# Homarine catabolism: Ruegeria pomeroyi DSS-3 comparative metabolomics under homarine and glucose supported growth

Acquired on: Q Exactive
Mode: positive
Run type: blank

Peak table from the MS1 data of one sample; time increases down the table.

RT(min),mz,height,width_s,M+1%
16.89,253.965,2.0e4,30,-
16.92,119.084,1.7e4,18,-
16.95,87.092,3.1e4,6,-
16.95,260.912,2.0e4,86,-
16.95,156.991,1.8e4,20,-
16.97,187.945,2.3e4,35,-
16.97,317.078,1.7e4,93,-
16.99,151.097,1.6e4,68,-
17.00,76.076,4.7e4,39,-
17.03,61.062,2.0e4,55,-
17.05,165.064,1.8e4,83,-
17.07,299.943,3.1e4,157,33
17.08,101.071,1.3e5,72,-
17.19,226.936,3.1e4,160,-
17.19,83.086,1.7e4,49,-
17.24,259.008,2.0e4,75,-
17.27,188.942,2.2e4,108,-
17.29,108.081,4.0e4,307,-
17.30,218.896,2.8e4,57,-
17.32,141.000,6.5e4,15,-
17.32,133.097,3.1e4,34,-
17.33,268.893,2.1e4,98,-
17.35,95.050,4.1e4,9,-
17.40,141.000,7.5e4,45,-
17.40,224.100,1.7e4,68,-
17.43,62.982,1.0e5,442,-
17.45,114.559,2.1e4,49,-
17.45,259.950,1.7e4,123,-
17.46,161.999,4.0e4,168,-
17.48,124.076,1.6e4,137,-
17.62,122.547,3.5e4,41,-
17.64,158.077,3.1e4,172,-
17.65,188.128,1.7e4,59,-
17.67,95.050,4.1e4,26,-
17.70,94.046,1.4e5,21,-
17.84,147.092,3.8e4,315,-
17.91,64.017,1.8e5,64,-
17.91,108.058,1.7e4,42,-
17.94,94.046,1.3e5,18,-
18.03,200.088,2.0e4,20,-
18.05,178.903,1.9e4,28,-
18.11,199.181,2.0e4,19,-
18.14,400.887,3.8e4,212,35
18.22,138.091,7.0e4,434,-
18.22,256.227,1.8e4,146,-
18.22,165.030,1.7e4,130,-
18.29,141.000,7.7e4,16,-
18.29,61.068,1.9e4,112,-
18.38,154.044,2.4e4,58,-
18.42,75.056,1.9e5,122,-
18.42,97.077,1.6e5,4,-
18.42,103.087,1.3e5,4,-
18.42,111.092,1.0e5,4,-
18.42,73.077,1.0e5,4,-
18.42,117.066,9.7e4,5,-
18.42,176.139,8.2e4,172,-
18.42,140.082,8.0e4,5,-
18.42,162.009,7.4e4,5,-
18.42,115.087,7.0e4,4,-
18.42,102.067,6.9e4,4,-
18.42,69.045,6.8e4,4,-
18.42,117.102,6.7e4,6,-
18.42,112.087,6.5e4,4,-
18.42,126.066,6.5e4,4,-
18.42,89.072,5.7e4,4,-
18.42,127.087,5.4e4,4,-
18.42,124.087,5.3e4,6,-
18.42,101.108,4.8e4,10,-
18.42,128.082,4.7e4,10,-
18.42,100.051,4.7e4,4,-
18.42,100.087,4.7e4,4,-
18.42,89.035,4.6e4,6,-
18.42,114.066,4.4e4,4,-
18.42,117.114,4.3e4,112,-
18.42,156.077,3.6e4,232,-
18.42,109.076,3.4e4,8,-
18.42,164.007,3.2e4,16,-
18.42,99.092,2.9e4,8,-
18.42,170.027,2.8e4,10,-
18.42,85.040,2.5e4,9,-
18.42,154.097,2.5e4,6,-
18.42,143.082,2.1e4,7,-
18.42,136.087,2.0e4,70,-
18.42,130.967,1.8e4,7,-
18.42,133.097,1.7e4,15,-
18.42,108.057,1.6e4,16,-
18.48,94.546,2.5e4,23,-
18.54,95.050,5.3e4,48,-
18.59,100.025,5.8e4,133,-
18.61,141.000,8.9e4,53,-
18.62,148.061,1.7e4,38,-
18.65,269.125,1.0e5,56,-
18.72,322.910,2.3e4,110,-
18.78,122.071,5.5e4,45,-
18.78,216.095,2.2e4,32,-
18.81,75.056,1.3e5,25,-
18.83,150.091,1.7e4,102,-
18.84,151.097,1.6e4,97,-
18.86,396.916,3.1e4,136,-
18.89,167.047,2.5e4,113,-
